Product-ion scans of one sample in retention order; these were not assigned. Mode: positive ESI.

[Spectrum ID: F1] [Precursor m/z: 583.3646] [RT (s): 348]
              Mass Relative intensity
-------------------------------------
           89.0586               1829
          119.0835                951
          263.2447               1298
          281.2553               1152
          307.2639               5596
          308.2635               1609
          563.8649               1243
          571.8535               1042
          580.3438               3162
          580.8504               2871
          581.2413               1133
          581.3495               4917
          581.8513                987
          583.3691              10000

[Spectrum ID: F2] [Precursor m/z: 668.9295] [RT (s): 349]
              Mass Relative intensity
-------------------------------------
           89.0590               4604
          133.0841               4145
          177.1160               8290
          307.2628              10000
          321.2485               4869
          325.2766               4080
          417.2457               3815
          651.4097               7302
          665.3758               6843
          665.4227               4803
          666.3743               9869
          666.4083               9803
          667.3763               7237
          667.4147               5789

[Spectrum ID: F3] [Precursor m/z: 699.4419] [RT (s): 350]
              Mass Relative intensity
-------------------------------------
           89.0605                653
          101.0606                644
          177.1148                832
          213.1148                626
          227.1259                590
          275.2017                715
          277.2160                590
          307.2611               1127
          399.2174                581
          511.3404                519
          665.4777                528
          696.3945                966
          697.4261               1530
          699.4414              10000

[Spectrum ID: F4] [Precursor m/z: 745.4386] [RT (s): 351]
              Mass Relative intensity
-------------------------------------
          227.1270              10000
          245.1366               3508
          379.2123               4679
          397.2275               7075
          415.2310               8365
          521.2376               3508
          539.3115               5496
          558.3388               3451
          649.4572               6606
          650.4512               3918
          710.4244               3451
          742.4230               5321
          742.9393               6255
          743.4320               7663

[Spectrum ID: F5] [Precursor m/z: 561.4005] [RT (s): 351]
              Mass Relative intensity
-------------------------------------
           81.0673               3066
          123.0780               2099
          133.0840               2299
          227.1277              10000
          245.1346               7234
          307.2591               6065
          308.2650               2567
          525.3023               2099
          525.3707               2766
          526.3915               3565
          543.3858               4464
          558.3315               2533
          559.3359               3865
          559.3878               4498

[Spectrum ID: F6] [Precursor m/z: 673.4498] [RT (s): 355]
              Mass Relative intensity
-------------------------------------
          133.0864                627
          227.1252                609
          307.2646                879
          309.2807                922
          323.2609                714
          465.3104                652
          655.4413                557
          656.3888                548
          657.3596                557
          670.4024               3091
          670.8506                618
          670.9006               2610
          671.4062               1993
          673.4510              10000

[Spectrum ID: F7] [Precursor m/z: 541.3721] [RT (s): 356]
              Mass Relative intensity
-------------------------------------
          133.0868                139
          227.1296                239
          307.2628                207
          309.2810                249
          323.2623                464
          357.2340                147
          525.3099                139
          525.3399                155
          527.3288                312
          538.3243                532
          538.8265                477
          539.3163               2006
          539.3566               1033
          541.3705              10000

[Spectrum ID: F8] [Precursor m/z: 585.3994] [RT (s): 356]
              Mass Relative intensity
-------------------------------------
           89.0603                503
          133.0847                554
          215.1259                304
          291.1946                273
          307.2665                363
          317.2073                363
          323.2622                511
          399.2975                273
          565.3329                331
          582.3505               1447
          582.8498                605
          583.3485               1248
          583.3851               1580
          585.3977              10000

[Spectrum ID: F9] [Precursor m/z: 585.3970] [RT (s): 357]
              Mass Relative intensity
-------------------------------------
           89.0588                702
          111.0777                451
          133.0923                485
          171.1027                568
          177.1124                551
          245.1399                568
          307.2661               1003
          309.2784                743
          323.2506                627
          582.3443               1562
          582.8457               1746
          583.3480               2156
          583.3815               2264
          585.3955              10000

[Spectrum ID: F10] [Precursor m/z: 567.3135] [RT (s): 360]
              Mass Relative intensity
-------------------------------------
          105.0649                347
          125.0928                505
          133.0895                430
          227.1288                407
          285.2395                354
          379.2085               1260
          380.2103                339
          383.1959                339
          499.3412                347
          512.2792                339
          563.8469                460
          564.3420                445
          565.3356               1877
          567.3169              10000

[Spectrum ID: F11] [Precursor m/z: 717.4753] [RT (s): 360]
              Mass Relative intensity
-------------------------------------
          133.0885                333
          171.1009                469
          215.1254                353
          291.1932                530
          307.2630                801
          309.2745                408
          387.2380                510
          420.2531                340
          699.4020                605
          714.4443                917
          714.9214                815
          715.3962                666
          715.4626                829
          717.4753              10000

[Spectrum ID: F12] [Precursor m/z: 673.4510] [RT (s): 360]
              Mass Relative intensity
-------------------------------------
           89.0594                347
          133.0847                309
          307.2675                571
          382.2088                300
          467.3165                363
          639.4152                325
          655.4125                372
          670.4031                977
          670.4769                334
          670.5081                528
          670.9025                735
          671.3964               1277
          671.4381                841
          673.4491              10000

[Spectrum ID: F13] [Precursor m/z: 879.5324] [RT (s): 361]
              Mass Relative intensity
-------------------------------------
          133.0854               1010
          163.1151                606
          177.1116               1044
          215.0439                707
          227.1968               1077
          228.2051                696
          237.0759                696
          539.3430                651
          875.5293                842
          875.5785                673
          876.5287               1179
          877.4175                651
          877.5476               6758
          879.5246              10000

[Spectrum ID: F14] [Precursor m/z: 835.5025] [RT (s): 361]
              Mass Relative intensity
-------------------------------------
          109.1012                405
          133.0845                673
          215.1270                616
          289.1949                405
          609.3361                429
          651.5430                511
          831.4252                462
          831.5437                478
          832.4871                470
          832.5573               1013
          832.9924                478
          833.4460               1102
          833.5271               4507
          835.5000              10000

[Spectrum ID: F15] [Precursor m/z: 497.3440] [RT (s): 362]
              Mass Relative intensity
-------------------------------------
           89.0591                339
          133.0870                121
          177.1133                131
          184.0748                559
          227.1276                195
          227.2011               1091
          228.2071                170
          245.1381                197
          307.2600                314
          422.2373                119
          494.2970                301
          495.2884                224
          495.3430                864
          497.3451              10000

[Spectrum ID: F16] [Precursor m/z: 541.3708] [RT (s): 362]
              Mass Relative intensity
-------------------------------------
           89.0582                167
          133.0871                138
          177.1086                141
          227.1685                141
          227.1983                504
          279.2277                146
          307.2621                298
          336.1681                144
          525.3245                133
          538.3274                483
          538.8221                311
          539.3500               1680
          539.8611                162
          541.3705              10000

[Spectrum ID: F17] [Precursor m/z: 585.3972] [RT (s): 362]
              Mass Relative intensity
-------------------------------------
           83.0480                261
           83.0873                252
          121.0975                229
          125.0933                243
          177.1113                233
          185.1299                233
          227.1955                288
          307.2625                591
          317.2066                330
          582.3541                677
          582.8553                394
          583.3594                641
          583.8404                270
          585.4005              10000

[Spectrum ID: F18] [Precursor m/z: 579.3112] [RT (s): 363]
              Mass Relative intensity
-------------------------------------
          209.0765                882
          227.1324                479
          267.1581                462
          301.1399               4556
          302.1449                454
          307.2611               2671
          308.2624                565
          325.2667                462
          545.4039               1515
          546.4074                676
          576.3152                745
          576.3624                497
          577.3404               3630
          579.3162              10000

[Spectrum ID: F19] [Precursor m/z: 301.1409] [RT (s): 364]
              Mass Relative intensity
-------------------------------------
           97.0977                897
          133.0840                788
          149.0977                744
          175.1456               1138
          186.0192                875
          189.1697               1248
          199.1716                766
          245.0882                897
          245.2272                853
          246.2279               1094
          263.2455               2013
          296.7047                766
          299.1821               1334
          301.1426              10000

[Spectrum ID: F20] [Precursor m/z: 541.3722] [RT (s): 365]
              Mass Relative intensity
-------------------------------------
           95.0843                145
          133.0842                 87
          153.0923                123
          177.1110                 91
          219.0990                 80
          221.1196                 78
          249.2247                 83
          307.2646                325
          309.2756                 83
          419.2455                117
          525.3963                100
          538.3435                 95
          539.3545               1000
          541.3710              10000

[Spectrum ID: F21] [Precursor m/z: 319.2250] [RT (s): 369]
              Mass Relative intensity
-------------------------------------
           95.0879                359
          115.1103                394
          123.0153                324
          135.0786                510
          151.0961                324
          157.0680                371
          171.0824                324
          209.0513                371
          236.0161                359
          245.0971                371
          246.0936                429
          264.2183                324
          317.2028               1205
          319.2234              10000

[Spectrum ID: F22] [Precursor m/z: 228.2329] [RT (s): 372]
              Mass Relative intensity
-------------------------------------
           95.0864                291
           97.0973                424
          113.9606               1055
          114.1070                412
          114.9699                400
          127.0781                291
          131.0794                352
          135.1631                339
          178.1128                388
          205.1162                424
          209.1551                352
          210.1266                388
          222.0250                303
          228.2341              10000

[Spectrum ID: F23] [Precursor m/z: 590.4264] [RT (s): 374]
              Mass Relative intensity
-------------------------------------
           89.0584               1428
          133.0871               1758
          247.2041               1300
          291.2325               1768
          307.2615               1025
          335.2563                925
          573.4031               5552
          574.3970                970
          587.3617               1208
          587.4203               2372
          588.3226               1263
          588.3595               1172
          588.4244                806
          590.4288              10000

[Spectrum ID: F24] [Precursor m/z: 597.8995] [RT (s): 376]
              Mass Relative intensity
-------------------------------------
           89.0588               1039
          133.0865               1334
          169.1950                460
          232.1290                548
          439.2499                434
          505.2933                569
          589.3912               1050
          589.8871                439
          594.8429                497
          595.3810              10000
          596.3844               2900
          597.8984               2559

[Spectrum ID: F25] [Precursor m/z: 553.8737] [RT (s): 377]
              Mass Relative intensity
-------------------------------------
           89.0593               2469
          133.0853               3186
          155.0972               1088
          177.1133               2549
          188.0999                812
          199.1255                958
          232.1281                840
          257.2413               1014
          289.1608                840
          545.3560               1770
          545.8646               1956
          551.3563              10000
          552.3611               3884
          553.8732               2739

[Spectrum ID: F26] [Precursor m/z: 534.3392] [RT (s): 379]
              Mass Relative intensity
-------------------------------------
           89.0592                882
          133.0890                870
          177.1133                902
          188.1004                562
          210.1176                435
          294.2094                554
          323.2567                554
          439.2579                657
          523.8497                748
          531.3253                977
          531.3842               2610
          531.8568                787
          532.3849               1448
          534.3382              10000

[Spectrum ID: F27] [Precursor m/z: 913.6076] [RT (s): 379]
              Mass Relative intensity
-------------------------------------
           89.0591                190
          133.0889                 91
          177.1131                 73
          892.6094                 51
          909.6550                966
          910.5782                 58
          910.6560                387
          911.5716                 58
          911.6597                173
          913.6077              10000

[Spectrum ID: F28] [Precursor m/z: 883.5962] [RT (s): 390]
              Mass Relative intensity
-------------------------------------
           89.0608                123
          411.2525                 98
          865.4886                117
          879.5338                119
          879.5762                100
          879.6484                392
          880.0199                137
          880.5736                104
          880.6503                239
          881.5034                298
          881.5612                188
          882.0365                 96
          882.0745                121
          883.5971              10000

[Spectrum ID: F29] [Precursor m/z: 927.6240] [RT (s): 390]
              Mass Relative intensity
-------------------------------------
           89.0612                191
          145.1022                126
          177.1095                186
          215.1275                131
          293.2307                116
          447.7782                136
          700.3734                124
          923.5457                144
          923.6701                792
          924.5589                168
          924.6695                379
          925.5825                151
          925.6234                191
          927.6266              10000

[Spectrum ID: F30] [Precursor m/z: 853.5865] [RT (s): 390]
              Mass Relative intensity
-------------------------------------
          205.0178                130
          245.1378                173
          463.2689                143
          813.4254                135
          849.4178                151
          849.5588                542
          849.6429                453
          850.0276                162
          850.5612                836
          850.6456                192
          851.3252                130
          851.5661                378
          851.6253                135
          853.5862              10000

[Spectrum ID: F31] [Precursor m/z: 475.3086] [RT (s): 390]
              Mass Relative intensity
-------------------------------------
           89.0596               1744
          133.0845               1241
          177.1132               1097
          437.2327                604
          472.2971                652
          472.8002                906
          473.3434              10000
          475.3078               5786

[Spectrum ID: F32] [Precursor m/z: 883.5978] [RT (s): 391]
              Mass Relative intensity
-------------------------------------
          215.1287                 98
          227.1249                 97
          656.4394                 88
          735.3788                 92
          868.5068                 86
          879.5764                124
          879.6417                566
          880.5773                185
          880.6464                554
          881.0413                147
          881.5009                163
          881.5714                331
          881.6500                157
          883.5961              10000

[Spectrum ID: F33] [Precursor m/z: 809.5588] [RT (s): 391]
              Mass Relative intensity
-------------------------------------
           89.0608                114
          184.0685                166
          307.2551                117
          371.1859                112
          593.3646                112
          805.5232                652
          805.6043                280
          806.0012                335
          806.4429                146
          806.5341                660
          807.4835                303
          807.5319                558
          807.9794                114
          809.5607              10000

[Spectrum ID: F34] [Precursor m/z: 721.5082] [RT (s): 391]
              Mass Relative intensity
-------------------------------------
          125.0972                175
          133.0881                452
          307.2610                379
          717.4795                327
          717.5524                201
          717.9475                434
          718.4067                186
          718.4730                906
          718.5728                206
          719.4115                389
          719.4634                376
          719.5032                512
          719.9940                248
          721.5065              10000

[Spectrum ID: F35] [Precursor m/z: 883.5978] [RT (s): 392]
              Mass Relative intensity
-------------------------------------
           89.0608                101
          133.0837                150
          149.1320                 81
          184.0733                 86
          215.1216                 81
          397.2445                 83
          879.5634                111
          879.6433                523
          880.5345                116
          880.5728                133
          880.6434                214
          881.0298                111
          881.5324                213
          883.5967              10000

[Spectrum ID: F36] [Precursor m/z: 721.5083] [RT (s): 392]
              Mass Relative intensity
-------------------------------------
           85.1024                129
          101.0694                112
          131.0838                112
          133.0832                224
          199.1333                120
          215.1309                134
          316.2993                117
          717.4692                578
          717.9197                198
          718.4810               2040
          718.9149                195
          719.4216                378
          719.4856               1449
          721.5063              10000

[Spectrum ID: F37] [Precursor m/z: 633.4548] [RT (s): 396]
              Mass Relative intensity
-------------------------------------
           89.0583                202
          133.0854                180
          169.1959                111
          177.1110                121
          257.2453                128
          301.2719                161
          323.2263                110
          625.4132                 93
          629.9013                114
          630.4316                362
          630.8638                101
          631.4255                692
          631.9424                118
          633.4550              10000

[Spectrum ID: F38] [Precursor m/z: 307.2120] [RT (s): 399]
              Mass Relative intensity
-------------------------------------
          121.0119               3767
          137.0093               4207
          138.0063               1185
          153.0041               4685
          155.0140               2620
          171.0143               7363
          173.0101               1033
          223.1193               4551
          224.1222               1510
          239.1147               1300
          289.1980               1415
          297.1424                898
          305.1528               1166
          307.2147              10000

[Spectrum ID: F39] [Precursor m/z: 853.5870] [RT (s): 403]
              Mass Relative intensity
-------------------------------------
          177.1118                 91
          182.9779                 60
          205.0174                147
          227.1322                 81
          245.1414                 66
          257.2465                 97
          540.3210                 95
          848.9440                 65
          849.5107                101
          849.6343                367
          850.6254                240
          851.3740                 64
          851.5161                129
          853.5874              10000

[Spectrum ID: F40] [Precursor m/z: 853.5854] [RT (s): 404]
              Mass Relative intensity
-------------------------------------
           89.0602                107
          109.1000                 71
          215.1294                 88
          227.1272                100
          371.2036                 60
          475.3200                 54
          849.4943                 57
          849.5705                101
          849.6343                369
          850.4369                 78
          850.4979                 70
          850.6395                337
          851.5629                126
          853.5864              10000

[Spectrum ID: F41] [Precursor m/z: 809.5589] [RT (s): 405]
              Mass Relative intensity
-------------------------------------
           89.0579                 57
          111.0815                 57
          133.0860                 97
          177.1120                 81
          249.0449                 58
          253.1402                 70
          805.5281                 84
          805.6116                297
          806.6193                168
          807.4302                 59
          807.4990                 68
          807.5381                 70
          807.6159                 58
          809.5598              10000

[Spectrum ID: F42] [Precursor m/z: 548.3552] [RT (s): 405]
              Mass Relative intensity
-------------------------------------
           89.0594               1149
          133.0853               1726
          177.1109                860
          221.1396                431
          537.3620                480
          545.4028               9146
          545.8746                927
          546.4069               3989
          548.3550              10000

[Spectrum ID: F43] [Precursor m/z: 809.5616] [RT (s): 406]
              Mass Relative intensity
-------------------------------------
          177.1101                 65
          258.2499                 51
          805.4487                 59
          805.6088                305
          805.9882                 64
          806.4526                 69
          806.5336                117
          806.6088                197
          807.4651                 86
          807.5461                151
          807.6047                 50
          808.0228                 50
          809.5600              10000

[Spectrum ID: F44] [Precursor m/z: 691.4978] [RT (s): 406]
              Mass Relative intensity
-------------------------------------
           89.0600                217
          133.0866                182
          205.0129                144
          227.1238                140
          270.3132                125
          387.2185                157
          687.4386                175
          687.9426               1115
          688.4449                825
          688.5433                107
          688.9447                297
          689.4492                305
          689.5411                157
          691.4966              10000

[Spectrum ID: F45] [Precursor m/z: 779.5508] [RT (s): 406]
              Mass Relative intensity
-------------------------------------
          133.0791                 59
          199.1476                 75
          265.1654                 64
          270.3246                 85
          319.2314                 60
          381.1129                 60
          775.4962                274
          775.5946                369
          775.9919                310
          776.4885                480
          776.5908                182
          777.5271                207
          777.9888                 67
          779.5486              10000

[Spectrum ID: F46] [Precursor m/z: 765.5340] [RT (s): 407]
              Mass Relative intensity
-------------------------------------
           85.1009                 56
           89.0597                 88
          249.0457                 64
          309.2787                 59
          747.4401                 86
          761.4738                 77
          761.5312                 63
          761.5856                168
          762.4562                 69
          762.4938                 66
          762.5874                126
          763.5140                115
          763.5906                 84
          765.5336              10000

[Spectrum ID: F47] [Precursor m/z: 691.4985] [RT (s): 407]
              Mass Relative intensity
-------------------------------------
           87.0424                 95
           89.0584                200
          133.0843                181
          227.1330                 93
          387.2243                176
          687.4430                119
          687.9429               1273
          688.4435               1132
          688.5507                114
          688.9511                406
          689.3862                117
          689.4733                322
          689.9330                100
          691.4975              10000

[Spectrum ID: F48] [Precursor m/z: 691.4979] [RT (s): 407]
              Mass Relative intensity
-------------------------------------
           85.1006                 94
           89.0582                132
          133.0873                172
          265.1695                106
          387.2194                153
          613.3470                 94
          687.4385                158
          687.9409               1229
          688.4446                962
          688.5538                210
          688.9405                350
          689.4457                191
          689.4818                212
          691.4965              10000

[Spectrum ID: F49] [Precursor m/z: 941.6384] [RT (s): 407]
              Mass Relative intensity
-------------------------------------
           85.0995                 75
           89.0599                108
          177.1132                 72
          937.6916                445
          938.6124                 95
          938.6843                276
          939.5524                 62
          939.6307                106
          939.6846                 88
          941.6385              10000

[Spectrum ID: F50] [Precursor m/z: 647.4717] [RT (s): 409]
              Mass Relative intensity
-------------------------------------
           89.0586                242
          133.0865                167
          177.1082                 82
          270.3208                 99
          271.2644                 86
          283.2708                135
          643.4172                 96
          643.9161               1827
          644.4171               1387
          644.5200                114
          644.9155                409
          645.4313                263
          645.9219                106
          647.4699              10000

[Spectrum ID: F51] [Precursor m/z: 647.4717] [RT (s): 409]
              Mass Relative intensity
-------------------------------------
           87.0422                 91
           89.0591                295
          133.0852                348
          184.0717                 85
          270.3187                183
          283.2601                226
          643.4042                128
          643.9160               1698
          644.4155               1104
          644.5196                170
          644.9194                382
          645.4192                166
          645.4534                199
          647.4706              10000

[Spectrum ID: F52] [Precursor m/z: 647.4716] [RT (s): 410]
              Mass Relative intensity
-------------------------------------
           89.0589                270
          133.0850                251
          177.1125                 91
          183.2105                 86
          204.0706                 92
          283.2653                189
          627.5123                 81
          643.4000                209
          643.9153               1611
          644.4169               1069
          644.5195                142
          644.9152                304
          645.4218                260
          647.4700              10000

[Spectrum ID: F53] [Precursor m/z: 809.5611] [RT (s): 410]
              Mass Relative intensity
-------------------------------------
           85.1002                 65
           89.0599                 66
          805.6088                295
          806.6070                114
          807.5023                 68
          807.5402                 51
          807.6058                 57
          809.5601              10000

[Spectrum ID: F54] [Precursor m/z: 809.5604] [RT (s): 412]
              Mass Relative intensity
-------------------------------------
          133.0848                 62
          805.6115                356
          806.6044                247
          807.5367                 85
          807.6061                 92
          809.5594              10000

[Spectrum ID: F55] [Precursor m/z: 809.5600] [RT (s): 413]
              Mass Relative intensity
-------------------------------------
          184.0692                 59
          805.5223                 94
          805.6104                302
          806.6151                238
          807.4535                 72
          807.5087                105
          807.5471                 73
          807.5946                 53
          809.5597              10000

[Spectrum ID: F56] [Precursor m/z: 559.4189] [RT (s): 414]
              Mass Relative intensity
-------------------------------------
           89.0580                444
          133.0847                207
          177.1116                242
          205.0154                 95
          283.2625                362
          309.2762                138
          534.3101                109
          542.3143                115
          551.3776                104
          555.8623                514
          556.3649                847
          556.8632                252
          557.3923                158
          559.4193              10000

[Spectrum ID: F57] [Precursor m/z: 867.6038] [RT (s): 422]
              Mass Relative intensity
-------------------------------------
           89.0598                 61
          863.5732                353
          863.6501                340
          864.5762                302
          864.6556                184
          865.5772                161
          867.6030              10000

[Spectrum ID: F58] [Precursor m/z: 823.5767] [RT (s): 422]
              Mass Relative intensity
-------------------------------------
          133.0827                 67
          309.2808                 55
          819.5462                323
          819.6232                257
          820.5479                179
          820.6205                138
          821.5581                 96
          823.5762              10000

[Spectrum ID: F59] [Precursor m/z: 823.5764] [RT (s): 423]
              Mass Relative intensity
-------------------------------------
           89.0603                 53
          133.0854                 61
          819.5436                280
          819.6137                186
          820.5447                233
          820.6235                146
          821.5512                108
          823.5758              10000

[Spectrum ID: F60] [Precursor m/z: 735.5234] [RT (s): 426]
              Mass Relative intensity
-------------------------------------
           99.1162                 51
          731.4888                126
          731.5767                 59
          732.4992                200
          732.5667                105
          733.4460                 68
          733.5021                133
          735.5225              10000

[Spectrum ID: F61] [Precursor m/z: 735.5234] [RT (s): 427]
              Mass Relative intensity
-------------------------------------
           89.0584                 68
          731.4965                114
          731.5749                110
          732.4932                196
          732.5720                 93
          733.4935                104
          735.5229              10000

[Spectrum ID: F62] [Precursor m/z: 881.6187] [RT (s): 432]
              Mass Relative intensity
-------------------------------------
          215.1292                 60
          309.2773                253
          310.2843                 86
          369.3015                 65
          401.2401                 61
          819.5511                 56
          851.4854                 90
          877.5481                264
          877.6669                242
          878.5531                234
          878.6620                127
          879.5042                107
          879.5616                187
          881.6167              10000

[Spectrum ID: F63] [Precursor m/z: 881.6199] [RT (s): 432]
              Mass Relative intensity
-------------------------------------
          133.0876                 56
          215.1281                 56
          309.2820                112
          819.5534                 54
          877.5489                182
          877.6645                450
          878.5441                177
          878.6040                 76
          878.6714                196
          879.5319                 97
          879.5849                106
          879.6725                111
          881.6175              10000

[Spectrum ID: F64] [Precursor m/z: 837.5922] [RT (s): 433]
              Mass Relative intensity
-------------------------------------
           89.0568                 95
          133.0861                116
          215.1384                 88
          283.2592                 87
          309.2769                157
          652.5349                 70
          833.5314                282
          833.6395                224
          834.5280                258
          834.6441                143
          834.6826                 85
          835.4667                 86
          835.5536                218
          837.5898              10000

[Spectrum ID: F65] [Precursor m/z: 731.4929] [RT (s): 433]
              Mass Relative intensity
-------------------------------------
           89.0598                641
          127.1490                158
          133.0839                383
          177.1108                182
          221.1409                289
          309.2794                254
          713.5530                217
          728.4355                303
          728.5013                268
          728.9381                270
          729.3622                182
          729.4487                328
          729.9341                170
          731.4915              10000

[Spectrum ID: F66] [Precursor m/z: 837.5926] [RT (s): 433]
              Mass Relative intensity
-------------------------------------
          283.2657                 93
          307.2633                 66
          309.2780                124
          651.5361                 55
          833.5246                122
          833.6410                255
          834.0513                 63
          834.4679                 90
          834.5162                230
          834.6469                170
          835.4937                110
          835.5649                163
          835.6306                 65
          837.5923              10000

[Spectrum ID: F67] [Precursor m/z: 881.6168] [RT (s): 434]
              Mass Relative intensity
-------------------------------------
           89.0597                 95
          237.1537                 51
          289.1674                 63
          309.2739                124
          506.3080                 51
          877.5481                201
          877.6683                266
          878.5547                105
          878.6656                199
          879.5726                185
          879.6572                 53
          881.6176              10000

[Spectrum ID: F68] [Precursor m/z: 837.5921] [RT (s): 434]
              Mass Relative intensity
-------------------------------------
          133.0866                 96
          177.1145                 55
          309.2795                134
          833.5250                141
          833.6384                251
          834.0392                 72
          834.4808                 57
          834.5204                116
          834.6426                152
          835.5037                 80
          835.5391                 98
          835.6034                 77
          835.6539                 81
          837.5912              10000

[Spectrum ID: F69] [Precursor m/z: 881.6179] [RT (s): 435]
              Mass Relative intensity
-------------------------------------
           89.0596                117
          309.2802                 52
          623.4905                 52
          877.5546                158
          877.6681                166
          878.5236                 88
          878.6752                139
          879.0240                 91
          879.5792                163
          879.6625                103
          881.6179              10000

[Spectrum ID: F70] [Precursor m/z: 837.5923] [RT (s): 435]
              Mass Relative intensity
-------------------------------------
          283.2638                 80
          309.2794                102
          651.5376                109
          833.5893                155
          833.6390                159
          834.0546                 77
          834.5173                 95
          834.5624                 74
          834.6348                 94
          835.5022                 72
          835.5372                124
          835.5786                104
          835.6295                 85
          837.5912              10000

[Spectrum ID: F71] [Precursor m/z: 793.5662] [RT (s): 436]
              Mass Relative intensity
-------------------------------------
          133.0840                156
          309.2802                164
          789.5063                130
          789.6121                210
          789.9966                130
          790.4632                 82
          790.5054                 77
          790.6086                141
          791.4482                 89
          791.4959                170
          791.5580                140
          793.5659              10000

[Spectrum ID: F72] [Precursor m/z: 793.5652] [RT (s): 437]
              Mass Relative intensity
-------------------------------------
           89.0587                109
          133.0847                129
          177.1115                 60
          513.1942                 50
          778.4724                 50
          789.6204                127
          790.0265                 97
          790.4344                 55
          790.4922                 67
          790.6144                112
          791.5268                127
          791.5757                 67
          793.5648              10000

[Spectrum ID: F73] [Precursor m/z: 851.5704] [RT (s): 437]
              Mass Relative intensity
-------------------------------------
          249.0414                141
          283.2653                512
          284.2689                368
          309.2757                129
          595.3577                147
          830.4749                119
          847.4570                160
          847.5433                135
          847.6287                217
          848.5456                241
          848.6315                190
          849.0400                329
          849.5333                260
          851.5745              10000

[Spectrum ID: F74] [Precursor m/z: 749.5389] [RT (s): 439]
              Mass Relative intensity
-------------------------------------
          177.1130                 65
          249.0448                 67
          309.2784                 68
          347.2016                 62
          513.2067                 78
          635.3932                 52
          745.5923                 53
          745.9830                 59
          746.4668                192
          746.5883                 78
          747.4335                139
          747.4964                158
          749.5382              10000

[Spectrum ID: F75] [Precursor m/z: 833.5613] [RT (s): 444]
              Mass Relative intensity
-------------------------------------
           89.0591                128
          133.0845                 80
          177.1118                 93
          285.2742                 86
          309.2780                291
          310.2848                360
          311.2862                110
          315.2921                 75
          551.3040                126
          575.3206                111
          829.6101                208
          830.6221                196
          831.5417                 69
          833.5593              10000

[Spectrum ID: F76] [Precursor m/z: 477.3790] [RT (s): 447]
              Mass Relative intensity
-------------------------------------
           89.0603                512
          133.0851                589
          205.0155               1119
          283.2219                445
          283.2625              10000
          284.2682               2908
          474.8200                468

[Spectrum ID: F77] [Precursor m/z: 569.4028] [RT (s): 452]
              Mass Relative intensity
-------------------------------------
          551.4566                 62
          569.4029              10000

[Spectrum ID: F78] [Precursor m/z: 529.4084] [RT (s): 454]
              Mass Relative intensity
-------------------------------------
          311.2937                473
          526.3809               3364
          527.3813               1057
          529.4074              10000

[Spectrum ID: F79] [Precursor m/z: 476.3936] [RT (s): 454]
              Mass Relative intensity
-------------------------------------
          309.2783              10000
          310.2793               2177
          311.2892                429
          459.3682                981
          474.3127                899

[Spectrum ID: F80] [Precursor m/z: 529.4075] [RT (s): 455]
              Mass Relative intensity
-------------------------------------
           89.0590                 62
          127.1469                 56
          205.0141                 52
          245.1336                 52
          261.0419                 61
          311.2872                202
          313.2768                 85
          526.3764               1118
          527.3834                472
          529.4074              10000

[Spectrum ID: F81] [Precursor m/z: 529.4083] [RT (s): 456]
              Mass Relative intensity
-------------------------------------
          177.1075                 73
          245.1411                 72
          311.2936                 83
          313.2797                 56
          525.3737                 79
          525.8516                 66
          526.3807               1299
          527.3904                413
          529.4077              10000

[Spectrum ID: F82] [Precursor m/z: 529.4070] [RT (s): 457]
              Mass Relative intensity
-------------------------------------
           89.0581                116
          311.2946                 98
          483.3638                 85
          526.3807               2034
          527.3835                767
          529.4081              10000

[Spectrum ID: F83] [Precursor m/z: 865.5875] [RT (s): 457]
              Mass Relative intensity
-------------------------------------
          133.0871                114
          309.2797                166
          311.2951                107
          312.3028                 98
          483.3619                 74
          581.3085                154
          826.5081                 89
          861.5550                137
          861.6277                130
          862.5398                244
          863.0357                 84
          863.5482                394
          864.0490                367
          865.5877              10000

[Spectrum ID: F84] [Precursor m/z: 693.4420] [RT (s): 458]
              Mass Relative intensity
-------------------------------------
           89.0608                478
          133.0864                622
          199.1320                483
          309.2793                983
          311.2944               3257
          312.2934                404
          682.4500                670
          682.9634                372
          689.4839               2668
          689.9140                345
          690.4913               4272
          690.9621               3496
          691.4724               3628
          693.4392              10000

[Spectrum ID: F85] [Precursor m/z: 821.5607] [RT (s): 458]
              Mass Relative intensity
-------------------------------------
          249.0430                104
          283.2675                129
          309.2753                388
          310.2844                167
          311.2948                186
          312.3019                148
          321.2444                109
          537.2877                100
          817.5229                239
          818.5361                268
          819.0123                139
          819.5309               1333
          820.0295                952
          821.5622              10000

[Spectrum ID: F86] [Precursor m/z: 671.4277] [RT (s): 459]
              Mass Relative intensity
-------------------------------------
          221.1352                346
          271.2640                310
          283.2630                491
          309.2803                404
          311.2932               2339
          312.2962                938
          660.4304                397
          668.4130                621
          668.4827                411
          668.6315                426
          668.9513               2188
          669.3828                509
          669.4506               2280
          671.4275              10000

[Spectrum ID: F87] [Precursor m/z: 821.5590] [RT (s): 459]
              Mass Relative intensity
-------------------------------------
          133.0862                171
          309.2798                396
          310.2793                106
          311.2928                223
          537.2860                164
          800.5698                118
          817.5400                158
          817.6023                113
          818.5150                345
          818.6141                106
          818.9931                177
          819.5265               1681
          820.0299               1036
          821.5593              10000

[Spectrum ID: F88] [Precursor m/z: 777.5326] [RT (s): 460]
              Mass Relative intensity
-------------------------------------
          177.1120                187
          199.1286                147
          215.1303                185
          309.2791                537
          311.2909                229
          312.3005                149
          773.5349                164
          774.4886                214
          774.5270                164
          774.9755                202
          775.5015               2568
          775.5675                159
          776.0027               1316
          777.5345              10000

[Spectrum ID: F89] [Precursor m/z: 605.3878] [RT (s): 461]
              Mass Relative intensity
-------------------------------------
           83.0877                261
           89.0572                296
          177.1108                255
          271.2625                224
          283.2636                303
          311.2950               3291
          312.2991                794
          594.8938                292
          601.4291                282
          602.3723                413
          602.4332               3787
          602.9101                994
          603.4271               1620
          605.3873              10000

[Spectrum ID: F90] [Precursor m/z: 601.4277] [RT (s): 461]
              Mass Relative intensity
-------------------------------------
          133.0842                233
          171.0965                163
          171.1282                181
          245.1987                163
          309.2750                431
          311.2938               1923
          312.2988                515
          347.2059                202
          594.8959                671
          595.3959                313
          598.3992               1318
          598.8998                567
          599.3811                275
          601.4299              10000

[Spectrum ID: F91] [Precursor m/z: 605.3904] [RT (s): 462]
              Mass Relative intensity
-------------------------------------
          255.0368                257
          283.2664                310
          309.2838                257
          311.2955               2739
          312.3009                495
          313.3085                241
          594.3983                294
          601.4187                475
          601.8906                257
          602.4282               1926
          602.9020                837
          603.3812                989
          603.4271               1416
          605.3878              10000
